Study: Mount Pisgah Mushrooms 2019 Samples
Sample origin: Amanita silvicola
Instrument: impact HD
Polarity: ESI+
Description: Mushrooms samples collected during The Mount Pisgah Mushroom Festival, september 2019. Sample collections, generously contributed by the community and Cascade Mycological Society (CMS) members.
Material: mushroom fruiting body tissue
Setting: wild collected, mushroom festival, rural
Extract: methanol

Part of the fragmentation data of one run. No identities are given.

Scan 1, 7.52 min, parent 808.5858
86.065 = 9
95.056 = 2
146.958 = 100
164.969 = 4
175.010 = 2
184.052 = 8
207.979 = 8
265.238 = 4
467.243 = 3
498.376 = 7
499.379 = 2
599.499 = 5
600.511 = 8
601.514 = 6
603.535 = 23
604.536 = 11
605.535 = 3
621.484 = 9
622.491 = 15
623.499 = 15
624.502 = 9
625.515 = 44
626.520 = 24
627.531 = 5
643.527 = 9
745.482 = 5
746.488 = 16
747.493 = 13
748.506 = 6
749.513 = 43
750.515 = 22
751.519 = 5
804.553 = 2
805.557 = 22
806.571 = 22
808.588 = 76

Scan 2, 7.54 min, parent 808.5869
86.065 = 8
109.074 = 2
121.074 = 3
146.957 = 100
147.961 = 4
164.972 = 3
184.053 = 5
207.980 = 13
265.239 = 3
467.248 = 6
498.379 = 6
599.499 = 4
600.508 = 7
601.519 = 7
603.538 = 24
604.537 = 11
605.543 = 3
621.482 = 8
622.488 = 22
623.499 = 17
624.507 = 5
625.517 = 47
626.518 = 23
627.526 = 4
643.523 = 7
745.484 = 4
746.485 = 16
747.491 = 13
748.505 = 5
749.509 = 41
750.514 = 24
751.525 = 5
804.546 = 4
805.557 = 26
806.569 = 19
808.585 = 77

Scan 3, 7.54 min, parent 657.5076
193.063 = 1
282.277 = 2
299.294 = 2
303.223 = 1
319.213 = 7
320.215 = 3
321.227 = 2
339.170 = 2
339.280 = 4
364.175 = 1
375.242 = 4
376.247 = 1
655.493 = 36
655.566 = 3
655.606 = 3
657.508 = 100

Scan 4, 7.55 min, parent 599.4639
105.040 = 6
147.093 = 5
181.066 = 5
237.070 = 6
267.112 = 6
279.150 = 5
282.268 = 9
317.198 = 100
318.201 = 19
319.202 = 5
331.213 = 66
332.222 = 12
335.210 = 6
352.155 = 5
358.194 = 6
365.098 = 8
599.461 = 39

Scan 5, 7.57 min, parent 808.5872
86.064 = 5
146.958 = 100
164.970 = 3
184.053 = 2
207.980 = 9
265.240 = 3
467.250 = 4
498.373 = 6
504.341 = 3
526.328 = 2
599.501 = 5
600.508 = 8
601.516 = 6
603.534 = 22
604.534 = 10
605.540 = 3
621.490 = 8
622.484 = 17
623.501 = 12
624.499 = 4
625.516 = 50
626.522 = 13
627.527 = 5
643.527 = 10
644.531 = 4
745.478 = 5
746.486 = 11
747.494 = 12
748.495 = 6
749.510 = 41
750.513 = 21
751.521 = 5
804.559 = 4
805.560 = 19
806.570 = 20
808.586 = 69

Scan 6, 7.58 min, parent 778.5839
184.053 = 100
185.056 = 4
778.584 = 13

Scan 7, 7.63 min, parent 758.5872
184.053 = 100
185.056 = 5
498.376 = 2
500.391 = 3
575.501 = 6
599.502 = 2
601.517 = 7
602.519 = 5
603.536 = 6
643.530 = 2
671.524 = 21
672.525 = 11
673.534 = 3
684.561 = 3
685.555 = 2
758.594 = 16

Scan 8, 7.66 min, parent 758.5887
184.053 = 100
185.055 = 4
236.131 = 2
498.372 = 2
500.389 = 4
575.505 = 6
576.509 = 3
588.494 = 3
599.503 = 2
600.515 = 2
601.519 = 9
602.522 = 4
603.538 = 6
604.538 = 3
671.525 = 26
672.527 = 12
673.530 = 4
684.553 = 5
685.564 = 2
758.590 = 20

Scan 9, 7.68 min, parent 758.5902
184.053 = 100
185.055 = 7
236.134 = 2
498.373 = 3
500.397 = 3
575.497 = 7
576.509 = 2
601.519 = 12
602.521 = 5
603.525 = 3
671.522 = 28
672.525 = 13
673.525 = 3
684.556 = 5
685.562 = 3
758.593 = 19

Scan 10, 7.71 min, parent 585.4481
179.085 = 3
281.277 = 4
282.266 = 14
283.269 = 4
299.295 = 5
303.183 = 5
306.268 = 2
331.214 = 100
332.218 = 21
537.527 = 4
583.285 = 5
583.349 = 2

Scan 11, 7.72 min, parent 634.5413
81.036 = 7
93.040 = 6
95.056 = 7
109.072 = 10
111.052 = 21
121.073 = 11
123.089 = 6
133.075 = 5
135.091 = 8
139.049 = 27
143.083 = 6
145.079 = 5
147.093 = 12
149.109 = 14
161.109 = 27
163.125 = 8
171.081 = 25
175.127 = 9
179.122 = 15
189.092 = 32
193.139 = 6
207.118 = 5
217.174 = 5
221.135 = 6
231.192 = 10
235.150 = 7
241.180 = 6
259.191 = 34
260.195 = 11
277.202 = 100
278.205 = 24
291.218 = 12
292.224 = 8
309.230 = 13
631.489 = 11
632.488 = 6

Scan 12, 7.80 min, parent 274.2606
88.045 = 9
102.061 = 8
105.042 = 5
106.057 = 13
212.219 = 6
230.121 = 4
233.120 = 6
254.234 = 6
256.247 = 13
257.250 = 4
274.261 = 100

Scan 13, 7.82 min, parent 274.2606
88.045 = 10
102.068 = 5
106.058 = 11
155.061 = 4
230.122 = 4
230.228 = 4
233.115 = 4
254.234 = 6
256.246 = 22
274.260 = 100

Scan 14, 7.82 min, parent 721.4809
120.940 = 36
121.074 = 13
123.014 = 7
123.053 = 7
265.236 = 9
365.089 = 8
439.213 = 12
441.230 = 9
442.350 = 6
460.352 = 20
495.265 = 6
498.370 = 14
551.324 = 7
577.513 = 8
585.482 = 7
599.494 = 15
601.517 = 69
602.524 = 29
603.533 = 65
604.541 = 19
605.539 = 7
607.395 = 11
621.483 = 26
622.491 = 9
623.498 = 100
624.505 = 51
625.515 = 53
626.516 = 20
657.510 = 7
659.521 = 7
660.524 = 7
685.437 = 18
718.448 = 21
719.464 = 32
719.524 = 8
721.483 = 54

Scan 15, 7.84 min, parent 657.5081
178.971 = 1
293.158 = 1
303.154 = 1
319.213 = 3
321.225 = 2
323.132 = 1
335.247 = 1
337.264 = 1
339.280 = 2
341.204 = 3
343.213 = 1
365.097 = 1
373.228 = 2
375.245 = 1
377.255 = 2
423.226 = 1
460.283 = 1
522.237 = 1
655.383 = 2
655.439 = 2
655.494 = 3
655.548 = 2
655.596 = 1
657.507 = 100

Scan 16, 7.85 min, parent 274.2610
70.032 = 6
88.045 = 5
91.024 = 4
102.062 = 4
105.039 = 4
106.057 = 7
191.069 = 4
205.085 = 3
230.124 = 4
230.231 = 3
233.110 = 4
254.231 = 8
256.247 = 11
257.249 = 5
274.259 = 100

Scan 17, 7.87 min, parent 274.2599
88.044 = 13
105.038 = 3
106.058 = 12
117.047 = 4
254.233 = 6
256.248 = 15
274.260 = 100

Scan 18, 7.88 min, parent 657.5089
123.052 = 2
164.086 = 2
165.072 = 2
195.083 = 2
211.115 = 2
267.085 = 2
282.268 = 3
289.176 = 2
319.212 = 3
320.220 = 2
321.230 = 11
322.230 = 2
329.149 = 2
337.266 = 7
339.282 = 2
373.232 = 2
377.255 = 5
655.435 = 2
655.503 = 4
655.564 = 2
657.508 = 100

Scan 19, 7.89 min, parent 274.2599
70.031 = 6
88.045 = 11
106.055 = 7
107.034 = 4
191.074 = 5
205.083 = 4
230.122 = 8
231.076 = 4
254.227 = 4
256.248 = 20
274.260 = 100

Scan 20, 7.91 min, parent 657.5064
105.041 = 4
195.079 = 6
253.125 = 4
282.266 = 6
319.216 = 12
321.232 = 4
341.096 = 4
377.262 = 11
461.194 = 5
655.386 = 5
655.560 = 10
657.506 = 100

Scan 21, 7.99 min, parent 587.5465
123.016 = 2
175.015 = 3
181.062 = 2
255.102 = 2
331.209 = 4
332.214 = 4
527.439 = 2
531.329 = 2
585.321 = 3
585.442 = 3
585.512 = 3
587.547 = 100

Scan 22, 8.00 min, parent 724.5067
120.940 = 29
121.037 = 7
135.056 = 11
135.091 = 7
149.072 = 59
150.076 = 9
265.239 = 8
363.163 = 24
419.227 = 18
455.191 = 24
459.251 = 10
460.362 = 12
475.290 = 9
511.259 = 45
512.268 = 11
567.324 = 71
568.325 = 18
585.492 = 8
601.516 = 43
602.525 = 35
603.532 = 29
604.542 = 20
607.385 = 9
623.386 = 100
623.502 = 61
624.388 = 44
624.505 = 30
625.396 = 9
625.518 = 30
627.520 = 8
679.453 = 15
685.440 = 51
686.442 = 19
721.481 = 22
722.482 = 12
722.598 = 33

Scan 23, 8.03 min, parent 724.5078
95.053 = 13
111.088 = 14
120.939 = 44
135.054 = 8
135.092 = 17
149.074 = 29
236.132 = 15
363.162 = 17
419.226 = 20
455.195 = 10
460.357 = 26
475.293 = 8
495.265 = 8
511.263 = 28
567.323 = 42
568.333 = 12
585.487 = 12
601.516 = 71
602.521 = 38
603.535 = 65
604.540 = 23
623.386 = 60
623.499 = 100
624.384 = 31
624.504 = 46
625.394 = 14
625.516 = 68
626.518 = 20
663.461 = 11
685.439 = 73
686.442 = 30
721.483 = 48
721.640 = 9
722.479 = 23
722.599 = 30
724.499 = 12

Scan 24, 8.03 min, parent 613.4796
105.040 = 5
152.019 = 3
175.012 = 5
277.203 = 6
281.281 = 7
282.265 = 30
295.105 = 4
307.140 = 5
310.303 = 11
327.332 = 8
329.200 = 8
331.214 = 100
332.218 = 17
333.231 = 10
565.568 = 11
566.568 = 5
613.479 = 25

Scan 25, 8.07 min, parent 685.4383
105.043 = 12
122.072 = 8
175.014 = 5
176.040 = 5
365.100 = 5
381.173 = 5
587.489 = 7
622.545 = 7
683.357 = 6
683.448 = 7
683.555 = 8
683.635 = 12
685.437 = 100

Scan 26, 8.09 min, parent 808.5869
86.065 = 8
95.056 = 3
135.093 = 3
146.957 = 100
147.960 = 3
164.969 = 6
207.977 = 4
247.222 = 3
265.240 = 3
331.209 = 3
467.248 = 8
600.508 = 3
601.521 = 7
603.532 = 29
604.538 = 14
605.544 = 4
621.484 = 5
622.482 = 9
623.498 = 11
624.503 = 6
625.518 = 55
626.518 = 22
627.521 = 4
745.472 = 4
746.485 = 6
747.494 = 9
748.495 = 5
749.512 = 46
750.516 = 20
751.521 = 5
765.448 = 3
767.460 = 4
804.556 = 5
805.562 = 13
806.565 = 13
808.588 = 80

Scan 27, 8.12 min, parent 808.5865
81.037 = 4
86.066 = 5
104.080 = 2
146.958 = 100
147.961 = 3
163.846 = 3
164.970 = 8
184.053 = 3
207.982 = 11
247.226 = 4
265.244 = 3
331.213 = 13
332.216 = 3
467.248 = 4
504.340 = 3
526.328 = 3
601.518 = 4
603.535 = 24
604.535 = 9
621.479 = 5
622.487 = 12
623.499 = 11
624.504 = 2
625.518 = 60
626.519 = 29
627.524 = 5
746.489 = 11
747.500 = 12
748.498 = 2
749.511 = 55
750.513 = 35
751.524 = 8
765.443 = 5
805.557 = 13
806.566 = 17
808.585 = 80

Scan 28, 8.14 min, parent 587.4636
306.271 = 3
331.213 = 100
332.216 = 21

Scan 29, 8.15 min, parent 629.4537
89.032 = 4
155.083 = 4
181.061 = 7
191.012 = 4
193.061 = 5
223.042 = 7
237.090 = 5
347.188 = 100
348.189 = 16
349.188 = 13
626.526 = 4
627.325 = 11
627.496 = 6
627.532 = 9
627.585 = 4

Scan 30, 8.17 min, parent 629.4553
175.009 = 6
181.062 = 5
267.111 = 4
347.188 = 100
348.190 = 27
349.188 = 11
355.060 = 6
560.505 = 4
627.344 = 5
627.540 = 6
629.453 = 7

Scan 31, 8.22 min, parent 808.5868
86.066 = 9
97.071 = 3
146.959 = 100
147.963 = 3
148.964 = 2
164.972 = 3
184.051 = 5
207.979 = 4
265.238 = 6
465.229 = 2
467.251 = 6
599.515 = 4
601.510 = 5
603.534 = 36
604.541 = 13
605.549 = 2
621.480 = 6
622.483 = 10
623.497 = 9
624.508 = 3
625.518 = 44
626.520 = 19
627.526 = 3
639.497 = 23
640.498 = 13
641.505 = 5
745.481 = 4
746.497 = 7
747.500 = 5
749.514 = 52
750.516 = 32
751.516 = 4
804.547 = 3
805.570 = 10
806.572 = 8
808.586 = 80

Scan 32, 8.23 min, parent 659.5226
253.086 = 1
309.119 = 1
321.230 = 4
322.228 = 1
597.502 = 1
656.588 = 1
657.401 = 1
657.568 = 3
659.523 = 100

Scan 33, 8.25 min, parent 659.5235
295.110 = 1
321.231 = 4
599.492 = 1
657.345 = 1
657.426 = 2
657.529 = 2
657.590 = 1
659.524 = 100

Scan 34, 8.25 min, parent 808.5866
86.065 = 3
146.958 = 100
164.970 = 4
191.008 = 4
207.981 = 8
467.249 = 6
504.335 = 5
527.331 = 5
600.501 = 4
601.522 = 6
603.536 = 21
604.538 = 12
605.538 = 6
621.490 = 5
622.484 = 14
623.499 = 17
625.517 = 53
626.519 = 25
627.521 = 7
639.495 = 52
640.504 = 21
641.500 = 8
745.477 = 4
746.490 = 11
747.494 = 8
748.512 = 5
749.511 = 63
750.518 = 32
751.533 = 4
765.449 = 4
766.441 = 3
767.461 = 4
805.561 = 14
805.657 = 4
806.566 = 21
808.588 = 78

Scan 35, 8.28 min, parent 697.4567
80.916 = 54
82.914 = 19
95.055 = 6
104.080 = 5
114.063 = 5
119.057 = 5
120.939 = 13
197.058 = 8
239.223 = 5
295.140 = 9
339.274 = 9
370.245 = 5
575.501 = 33
576.503 = 15
597.483 = 36
598.486 = 28
599.504 = 7
601.516 = 11
603.562 = 6
613.482 = 5
639.496 = 100
640.503 = 76
641.509 = 12
695.459 = 15
697.456 = 14

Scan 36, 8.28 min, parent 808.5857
86.065 = 16
95.056 = 6
146.957 = 99
147.960 = 4
164.969 = 5
184.052 = 4
189.029 = 3
191.021 = 5
192.988 = 5
207.979 = 3
263.218 = 3
467.244 = 8
601.520 = 5
602.520 = 3
603.536 = 32
604.534 = 7
605.547 = 6
621.485 = 4
622.492 = 17
623.498 = 8
624.497 = 5
625.518 = 66
626.520 = 27
627.524 = 7
639.493 = 60
640.499 = 19
641.509 = 4
746.482 = 10
747.491 = 12
748.494 = 6
749.511 = 56
750.523 = 25
751.514 = 7
805.554 = 13
806.570 = 15
808.587 = 100

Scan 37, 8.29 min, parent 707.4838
90.947 = 4
124.064 = 3
131.043 = 2
381.178 = 2
437.182 = 2
439.191 = 4
445.318 = 3
474.371 = 7
495.264 = 23
496.269 = 6
551.327 = 23
552.337 = 5
607.392 = 25
608.390 = 8
609.390 = 4
639.497 = 100
640.499 = 51
641.500 = 16
642.495 = 3
663.452 = 19
664.464 = 10
704.642 = 3
705.493 = 3
707.478 = 7

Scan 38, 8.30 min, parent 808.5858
69.037 = 3
86.067 = 5
97.073 = 3
99.050 = 3
146.957 = 100
197.056 = 3
207.979 = 3
465.231 = 3
467.246 = 6
599.510 = 4
600.514 = 4
601.524 = 4
603.532 = 28
604.533 = 9
621.479 = 3
622.489 = 10
623.504 = 12
624.508 = 6
625.517 = 63
626.522 = 26
627.523 = 6
639.498 = 25
640.503 = 8
736.602 = 3
746.483 = 9
747.496 = 13
748.509 = 5
749.514 = 51
750.518 = 15
752.509 = 4
765.443 = 4
766.457 = 3
805.560 = 10
805.661 = 3
806.574 = 12
808.586 = 81

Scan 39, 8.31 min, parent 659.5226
101.042 = 5
175.012 = 3
200.955 = 5
279.136 = 4
321.231 = 15
322.226 = 4
357.990 = 3
374.228 = 4
377.260 = 7
468.265 = 3
613.551 = 4
657.391 = 5
657.572 = 10
657.632 = 4
659.523 = 100

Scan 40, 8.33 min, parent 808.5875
86.065 = 10
95.055 = 4
146.958 = 100
184.053 = 4
247.229 = 3
265.241 = 6
467.251 = 4
504.335 = 3
526.318 = 4
600.508 = 4
601.516 = 5
603.531 = 25
604.538 = 10
605.548 = 4
621.491 = 5
622.489 = 14
623.497 = 17
624.498 = 4
625.516 = 62
626.520 = 24
627.521 = 9
639.492 = 43
640.496 = 9
641.499 = 3
745.470 = 4
746.483 = 9
747.491 = 11
748.500 = 5
749.513 = 55
750.514 = 28
751.525 = 7
752.497 = 3
767.456 = 5
805.562 = 17
806.575 = 13
808.584 = 85
